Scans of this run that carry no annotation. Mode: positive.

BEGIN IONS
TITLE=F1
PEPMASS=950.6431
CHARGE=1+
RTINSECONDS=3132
283.3353 143
637.4987 217
638.3784 758
639.4389 803
640.3780 635
647.6833 128
655.4340 278
709.4458 339
718.6277 147
747.7686 145
756.8597 138
760.5707 161
765.5406 567
774.5428 999
785.5707 474
803.5896 313
821.5386 582
841.6628 530
859.4506 630
876.7764 129
892.1986 206
897.8521 743
915.0718 462
915.7832 290
921.2325 216
923.0668 360
933.1147 613
933.8643 647
END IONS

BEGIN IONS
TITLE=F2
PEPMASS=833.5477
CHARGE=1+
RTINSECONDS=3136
184.0917 51
219.1321 207
552.3330 860
592.2200 131
648.3683 89
704.4286 102
714.5117 59
770.5020 999
END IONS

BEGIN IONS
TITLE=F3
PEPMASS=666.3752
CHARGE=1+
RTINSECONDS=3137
271.2079 67
279.1169 90
335.1799 104
433.1583 42
453.1268 70
509.1897 383
565.2526 163
621.3156 999
END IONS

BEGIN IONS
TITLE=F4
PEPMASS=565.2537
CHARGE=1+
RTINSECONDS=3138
271.1570 108
279.0692 53
335.1088 169
453.1506 64
509.1834 999
END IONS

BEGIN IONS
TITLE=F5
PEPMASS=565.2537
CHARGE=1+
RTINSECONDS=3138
271.2462 104
279.0698 52
335.1613 169
453.1545 71
509.2077 999
END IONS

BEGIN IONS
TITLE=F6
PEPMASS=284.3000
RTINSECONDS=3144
213.2196 41
228.9078 539
248.2298 96
249.2449 432
256.3049 67
266.3024 188
267.2969 999
END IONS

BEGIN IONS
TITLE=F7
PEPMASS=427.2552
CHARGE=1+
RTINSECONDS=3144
179.0024 12
180.9820 9
194.9979 43
196.9771 13
197.0135 64
198.9927 16
210.9929 65
213.0085 60
214.9879 27
229.0036 145
247.0661 22
261.0821 9
263.0612 54
265.0768 141
277.0769 16
279.0566 45
279.0928 100
281.0718 115
295.0879 55
297.0670 59
345.1746 13
347.1560 55
363.1508 19
427.2554 999
END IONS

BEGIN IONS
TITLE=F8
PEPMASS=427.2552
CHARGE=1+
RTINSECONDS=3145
164.9250 62
178.9829 641
194.9581 81
247.0363 920
261.0312 924
263.0264 80
277.0183 55
329.1078 999
343.1130 41
345.2003 65
347.1202 52
427.2613 273
END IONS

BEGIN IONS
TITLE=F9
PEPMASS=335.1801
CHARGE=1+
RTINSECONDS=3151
205.1211 75
213.1324 81
215.1546 92
223.0774 252
243.2386 549
271.1762 453
277.1595 81
279.1167 999
281.1916 78
317.3481 106
END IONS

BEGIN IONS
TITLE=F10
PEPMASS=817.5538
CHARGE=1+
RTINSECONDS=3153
194.9910 80
217.1122 726
219.1140 414
235.1263 115
379.3091 51
502.1803 41
558.3588 55
576.2687 61
613.1415 68
614.2916 999
616.3816 49
632.3297 94
668.4321 41
669.1617 41
670.2928 704
688.4983 123
726.4513 84
744.5432 53
782.5647 117
END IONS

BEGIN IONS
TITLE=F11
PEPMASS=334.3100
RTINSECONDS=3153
105.0425 31
110.0611 120
111.9871 27
127.0435 34
162.0378 33
190.0627 29
219.9223 31
249.8835 35
283.1457 40
304.8337 29
334.3121 999
END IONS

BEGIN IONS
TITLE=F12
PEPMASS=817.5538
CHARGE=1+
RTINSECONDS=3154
194.9870 78
196.0793 41
203.1213 43
217.1143 781
219.1546 634
235.1552 154
323.2563 42
558.2163 82
576.3704 86
613.7537 202
614.3815 999
616.3352 65
632.3950 92
669.6936 164
670.4215 666
688.4429 160
726.5061 109
744.4967 96
782.6182 141
END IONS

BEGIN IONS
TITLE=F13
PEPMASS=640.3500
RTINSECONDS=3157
433.0938 78
434.1422 104
584.2586 117
622.5372 89
623.3375 999
END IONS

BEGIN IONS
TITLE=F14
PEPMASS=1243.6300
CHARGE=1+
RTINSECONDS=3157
335.2829 42
434.0671 65
528.3499 46
581.2867 110
621.3536 885
622.4091 999
623.4042 787
705.3127 77
920.6215 141
1033.7014 46
1226.2233 204
1233.6057 159
END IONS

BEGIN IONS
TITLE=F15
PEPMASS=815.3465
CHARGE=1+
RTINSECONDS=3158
116.9690 613
184.0749 453
195.0378 999
END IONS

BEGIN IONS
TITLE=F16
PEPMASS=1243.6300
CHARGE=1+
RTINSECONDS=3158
295.3598 65
335.1740 149
509.2843 51
621.3785 675
622.3985 999
623.5535 359
624.1949 60
853.8689 107
890.7852 162
933.4897 51
1169.7205 149
1188.1230 118
1199.9199 109
1211.9838 95
1225.9698 178
END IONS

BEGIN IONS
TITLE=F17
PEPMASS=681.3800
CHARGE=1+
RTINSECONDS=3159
621.4228 173
622.3572 999
646.2041 49
663.5500 64
END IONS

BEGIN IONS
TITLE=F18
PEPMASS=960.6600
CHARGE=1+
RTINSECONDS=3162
309.2389 45
340.3909 999
518.5847 70
549.6536 58
621.2663 764
622.3250 331
623.4188 178
846.7667 44
898.8096 59
925.9917 55
942.6294 55
943.8452 458
END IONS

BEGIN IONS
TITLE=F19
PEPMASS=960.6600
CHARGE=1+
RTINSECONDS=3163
304.3177 43
340.3987 999
550.5365 47
561.4280 46
565.3641 46
577.7819 54
581.6548 42
603.8020 87
605.5012 59
621.3403 894
622.4171 512
623.5366 523
650.0295 66
661.6343 41
688.7955 65
689.9404 66
763.4271 48
925.8406 42
932.8516 78
942.8741 180
943.7377 382
END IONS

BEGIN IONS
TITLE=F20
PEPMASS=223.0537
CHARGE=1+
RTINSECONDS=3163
140.9420 172
143.0247 199
157.0356 41
159.0544 388
177.0916 56
183.0988 96
195.0796 71
204.0452 41
205.0110 999
207.0281 100
END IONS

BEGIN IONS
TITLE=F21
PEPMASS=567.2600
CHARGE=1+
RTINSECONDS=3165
116.1494 19
121.8373 15
160.0835 27
163.9697 16
215.1441 33
217.1498 19
223.0546 69
224.0576 35
225.0578 30
271.2041 36
272.2114 29
273.2139 34
275.8449 17
279.1181 40
280.1194 52
316.8060 17
332.1823 16
334.0546 18
377.0957 55
378.0974 146
379.0997 152
409.6551 15
453.1117 38
454.1381 22
455.1315 50
510.1919 54
511.1947 190
567.2588 999
END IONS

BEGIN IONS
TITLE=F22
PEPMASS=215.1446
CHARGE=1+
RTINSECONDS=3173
131.1125 47
159.1601 999
173.1836 54
187.1024 234
197.1412 141
END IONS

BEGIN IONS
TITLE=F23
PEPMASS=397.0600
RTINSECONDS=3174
159.0473 42
222.9973 999
238.9935 44
241.0125 149
END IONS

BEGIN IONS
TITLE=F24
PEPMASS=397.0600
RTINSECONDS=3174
159.0887 47
223.0110 999
239.0268 45
241.0400 151
397.0601 142
END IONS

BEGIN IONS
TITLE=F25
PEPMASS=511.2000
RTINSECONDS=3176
223.0539 177
224.0572 152
225.0595 67
241.0645 17
242.0678 20
279.1171 52
280.1205 71
281.1231 41
297.1280 15
298.1312 23
299.1334 14
398.0661 21
399.0697 23
453.1280 28
454.1302 192
455.1330 263
511.1959 999
END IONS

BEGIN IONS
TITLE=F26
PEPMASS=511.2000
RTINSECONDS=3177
223.0241 104
224.0345 76
279.1292 45
280.1110 67
398.0921 43
453.2187 208
454.1851 999
455.1162 298
511.1961 45
END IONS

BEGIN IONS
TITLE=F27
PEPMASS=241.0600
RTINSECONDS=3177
147.0721 41
159.1138 72
185.1705 112
223.0143 999
END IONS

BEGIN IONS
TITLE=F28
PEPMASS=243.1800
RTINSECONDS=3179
123.1324 203
129.1400 175
133.1613 156
139.1028 112
145.0483 228
159.1878 277
169.1185 130
173.1703 187
177.1217 254
186.9613 999
201.0718 400
211.2593 527
223.0302 130
225.0342 937
228.1927 526
END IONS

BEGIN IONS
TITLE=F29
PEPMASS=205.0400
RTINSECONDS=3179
141.0712 51
142.0790 55
158.0742 17
159.0819 9
169.0775 34
177.0480 7
187.0325 155
205.0432 999
END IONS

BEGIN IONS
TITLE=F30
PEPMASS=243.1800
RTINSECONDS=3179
115.1410 68
121.1524 207
127.1505 51
146.9676 74
159.1125 342
171.0978 168
187.2003 999
201.1313 70
205.2499 128
207.1196 68
214.1118 57
215.0106 76
223.1820 101
225.1786 627
226.2541 73
228.1205 271
END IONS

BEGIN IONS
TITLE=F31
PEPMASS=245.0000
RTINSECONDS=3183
83.1183 999
84.9374 45
109.1171 117
123.1044 66
133.0851 227
135.1779 62
137.1413 89
147.0191 271
147.9363 192
151.0170 117
163.0712 759
165.1536 91
175.1400 180
203.1569 98
217.0497 85
226.9990 134
END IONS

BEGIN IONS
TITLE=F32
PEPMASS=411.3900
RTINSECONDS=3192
109.1289 999
127.0416 532
355.2981 84
393.3861 767
394.2865 55
END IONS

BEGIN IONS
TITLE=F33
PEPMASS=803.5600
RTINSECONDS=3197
203.0598 52
204.1270 52
219.1615 999
220.1296 842
221.1291 252
729.5206 67
730.4875 120
785.6116 174
786.5868 496
END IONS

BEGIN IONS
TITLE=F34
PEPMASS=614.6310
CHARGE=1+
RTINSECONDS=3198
214.1147 62
271.0981 64
327.3471 171
356.4255 78
357.1529 351
358.0833 226
359.1342 251
360.1469 117
402.0959 66
419.1622 66
459.1062 82
465.4754 66
468.3912 111
481.0508 78
502.3877 77
541.1884 104
551.6666 98
557.3302 133
558.3489 999
559.1749 98
569.3438 89
578.4330 63
579.3521 148
591.5944 123
596.4486 481
597.5182 851
605.8693 80
607.6112 77
END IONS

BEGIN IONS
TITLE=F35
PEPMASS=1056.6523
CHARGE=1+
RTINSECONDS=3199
266.0744 175
293.2381 95
431.1328 113
435.4181 205
436.5037 243
565.4678 227
566.2548 135
621.4387 999
622.6559 232
640.6077 93
675.5959 150
719.4376 165
753.5509 244
782.7590 175
785.8254 140
812.3519 81
816.7614 96
817.5641 111
827.1304 96
835.1448 68
858.6084 123
915.7422 167
974.5082 107
1010.9607 157
1012.6130 79
1021.8401 210
1024.9146 91
1038.7909 308
END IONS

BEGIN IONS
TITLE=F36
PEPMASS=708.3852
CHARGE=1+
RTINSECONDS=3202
184.0750 999
185.0784 229
186.0797 112
509.1902 90
621.3153 238
END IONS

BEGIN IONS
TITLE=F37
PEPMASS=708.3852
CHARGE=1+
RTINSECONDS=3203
183.9854 170
184.9279 41
621.3217 999
663.4482 140
END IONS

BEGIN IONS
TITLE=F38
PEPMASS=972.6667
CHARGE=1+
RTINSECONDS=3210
227.0937 71
489.4992 66
523.9119 145
540.5271 51
567.4183 46
574.5651 73
586.4203 62
603.6530 63
605.7552 89
621.3943 999
623.3438 69
661.6346 68
677.5867 188
699.4773 69
706.4290 49
732.6006 66
749.2981 59
759.8622 60
803.5896 69
806.3547 68
824.6282 62
852.6941 106
914.4951 46
938.0457 55
940.5227 48
954.7455 179
955.5736 68
964.1323 105
END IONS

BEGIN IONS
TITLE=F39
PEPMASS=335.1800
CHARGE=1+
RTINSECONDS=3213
205.1047 46
213.1573 74
215.1396 70
223.0515 196
243.1788 393
271.2047 319
277.0986 92
279.1292 999
281.2125 69
317.3648 162
END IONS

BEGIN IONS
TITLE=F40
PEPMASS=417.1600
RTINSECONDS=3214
117.0110 803
147.0219 243
147.1181 184
159.0219 41
165.0326 238
210.9937 67
215.0851 33
229.0045 224
305.0363 92
361.0995 251
417.1625 999
END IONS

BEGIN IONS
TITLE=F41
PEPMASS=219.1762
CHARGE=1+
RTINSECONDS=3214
107.0727 182
121.1569 72
141.0045 422
145.1539 59
149.1941 272
159.1538 69
163.1258 441
191.1830 48
201.0956 224
203.1187 999
203.8499 164
END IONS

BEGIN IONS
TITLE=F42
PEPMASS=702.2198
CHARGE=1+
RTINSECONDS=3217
116.0411 53
165.7924 42
184.0020 51
184.0748 999
185.0775 72
295.8747 56
313.2755 210
316.2688 46
339.2912 175
364.3806 48
432.3686 49
453.1065 70
489.9697 51
559.4543 44
657.5013 60
END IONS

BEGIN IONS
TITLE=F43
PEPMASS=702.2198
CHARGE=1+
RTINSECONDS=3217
184.0335 215
311.3718 45
313.1921 213
339.2959 258
355.1046 119
364.3235 971
371.0876 60
390.2407 999
391.2240 74
429.0047 190
432.2702 41
440.2664 60
445.1771 127
463.2239 51
496.2285 212
561.5659 111
639.8633 43
644.1595 55
667.2122 78
684.5485 589
685.6544 160
END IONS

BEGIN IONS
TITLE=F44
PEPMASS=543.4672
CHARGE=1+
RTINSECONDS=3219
313.2436 49
471.4518 224
487.2779 96
496.3134 258
508.4254 477
525.4368 999
526.3666 780
527.2609 42
END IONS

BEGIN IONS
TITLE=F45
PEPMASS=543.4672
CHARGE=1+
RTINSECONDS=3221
337.0227 44
471.4613 105
487.3320 84
496.4655 231
508.3554 642
511.5884 42
525.4855 999
526.4108 743
END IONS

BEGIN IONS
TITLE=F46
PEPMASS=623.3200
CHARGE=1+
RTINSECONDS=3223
241.1364 31
272.2282 33
279.2221 26
280.1324 33
295.1360 35
321.0881 28
336.1835 40
351.2189 30
352.1899 39
377.1575 73
378.1335 83
417.1786 172
433.1966 399
434.1842 632
435.1721 155
453.1393 28
454.2760 64
509.1937 39
510.2321 155
511.2256 129
565.4236 26
566.3318 201
567.3237 400
623.3124 999
END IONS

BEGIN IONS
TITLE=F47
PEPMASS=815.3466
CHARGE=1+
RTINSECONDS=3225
116.9690 300
184.0749 771
185.0786 67
195.0378 999
219.1762 77
END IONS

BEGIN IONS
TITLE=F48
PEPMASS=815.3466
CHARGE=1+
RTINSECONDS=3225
184.1080 168
194.9803 999
219.1635 55
574.3395 56
629.9238 67
630.5511 185
658.3944 193
686.3057 476
797.6479 48
END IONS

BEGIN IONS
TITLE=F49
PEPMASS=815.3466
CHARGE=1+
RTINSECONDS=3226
184.0363 205
194.9803 999
219.2390 53
574.3339 70
629.8107 62
630.4402 282
658.5104 210
686.3241 556
END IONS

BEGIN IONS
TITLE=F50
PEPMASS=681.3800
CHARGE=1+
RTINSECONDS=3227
616.3907 63
621.5171 149
622.3333 999
646.4139 93
663.4266 127
END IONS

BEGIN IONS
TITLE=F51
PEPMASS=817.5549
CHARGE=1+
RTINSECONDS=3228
219.1445 98
576.2768 796
632.2784 999
688.4009 232
END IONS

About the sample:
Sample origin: Mus musculus
MS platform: LTQ Orbitrap Velos
Preparation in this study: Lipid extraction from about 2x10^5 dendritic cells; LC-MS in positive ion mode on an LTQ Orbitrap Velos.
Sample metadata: material: dendritic cells; method: lipidomics, positive mode, LTQ Orbitrap Velos; time: 12 h; treatment: mock inoculum
Dataset: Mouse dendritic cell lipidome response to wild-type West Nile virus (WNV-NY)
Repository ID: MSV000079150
